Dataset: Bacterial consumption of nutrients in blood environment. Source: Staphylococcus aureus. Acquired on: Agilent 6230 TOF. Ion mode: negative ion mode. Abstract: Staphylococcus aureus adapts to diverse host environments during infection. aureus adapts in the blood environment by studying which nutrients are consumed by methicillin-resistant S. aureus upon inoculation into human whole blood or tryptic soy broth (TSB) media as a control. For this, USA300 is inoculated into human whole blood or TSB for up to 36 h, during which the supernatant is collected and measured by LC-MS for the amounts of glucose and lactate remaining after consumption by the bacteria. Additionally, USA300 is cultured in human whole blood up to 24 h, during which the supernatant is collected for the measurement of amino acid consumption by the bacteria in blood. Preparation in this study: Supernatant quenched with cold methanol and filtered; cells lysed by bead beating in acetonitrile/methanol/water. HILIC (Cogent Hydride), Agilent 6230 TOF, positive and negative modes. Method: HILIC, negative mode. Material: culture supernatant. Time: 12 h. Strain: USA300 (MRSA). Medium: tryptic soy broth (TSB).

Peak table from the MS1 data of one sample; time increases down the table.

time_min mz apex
6.15 1175.833 6.2e3
6.15 1107.850 5.9e3
6.17 582.529 8.1e3
6.17 313.099 7.5e3
6.18 311.135 2.6e4
6.18 129.975 1.8e4
6.18 510.880 1.6e4
6.18 170.943 1.5e4
6.18 712.400 6.9e3
6.18 716.842 6.8e3
6.18 376.903 5.6e3
6.18 162.067 5.2e3
6.20 328.112 2.5e4
6.20 104.953 1.1e4
6.20 352.161 7.7e3
6.20 563.952 6.3e3
6.20 745.482 6.0e3
6.22 61.988 2.1e4
6.22 581.525 1.9e4
6.22 396.099 1.7e4
6.22 220.072 1.2e4
6.23 134.045 1.4e4
6.23 782.831 1.3e4
6.23 312.104 1.1e4
6.23 140.986 9.8e3
6.23 521.326 8.1e3
6.23 699.476 7.8e3
6.23 444.891 6.0e3
6.25 187.964 1.8e4
6.25 86.986 1.1e4
6.25 180.053 9.0e3
6.25 918.807 7.6e3
6.25 512.878 7.0e3
6.25 362.203 6.9e3
6.25 242.102 5.8e3
6.25 355.137 5.6e3
6.25 142.979 5.3e3
6.27 65.999 1.2e4
6.27 84.009 9.4e3
6.27 464.087 9.1e3
6.27 251.099 8.0e3
6.27 580.866 7.8e3
6.27 225.013 5.8e3
6.27 506.334 5.7e3
6.28 578.868 2.0e4
6.28 646.855 1.9e4
6.28 714.843 1.7e4
6.28 459.326 1.3e4
6.28 177.066 1.2e4
6.28 57.976 1.2e4
6.28 850.820 8.7e3
6.28 301.107 5.3e3
6.30 240.087 6.6e3
6.30 226.071 5.5e3
6.32 102.956 2.9e4
6.32 136.982 1.4e4
6.32 248.039 1.4e4
6.32 374.906 1.4e4
6.32 677.544 7.3e3
6.33 137.968 6.4e3
6.35 505.331 1.4e4
6.35 261.127 7.5e3
6.37 649.512 2.8e4
6.37 197.962 7.1e3
6.38 127.014 5.2e3
6.40 640.182 8.9e3
6.42 572.195 1.5e4
6.42 550.214 8.3e3
6.42 172.022 7.4e3
6.42 708.171 6.1e3
6.43 132.867 4.3e4
6.43 145.923 2.4e4
6.43 216.933 2.3e4
6.43 116.926 9.4e3
6.43 1066.927 5.2e3
6.45 625.334 7.3e3
6.45 154.036 5.9e3
6.45 586.134 5.9e3
6.45 281.035 5.2e3
6.47 134.865 4.4e4
6.47 213.044 7.3e3
6.48 237.984 2.5e4
6.48 136.863 1.7e4
6.48 146.923 8.4e3
6.50 218.935 1.8e4
6.50 115.920 1.7e4
6.50 133.923 1.2e4
6.50 142.927 1.2e4
6.55 130.929 5.9e3
6.57 141.923 6.9e3
6.57 369.137 6.6e3
6.58 1065.925 1.5e4
6.58 794.497 5.6e3
6.58 215.102 5.3e3
6.63 740.491 1.0e4
6.65 1037.999 6.5e3
6.67 876.821 6.4e3
6.67 142.011 5.9e3
6.68 915.594 1.6e4
6.72 662.830 5.3e3
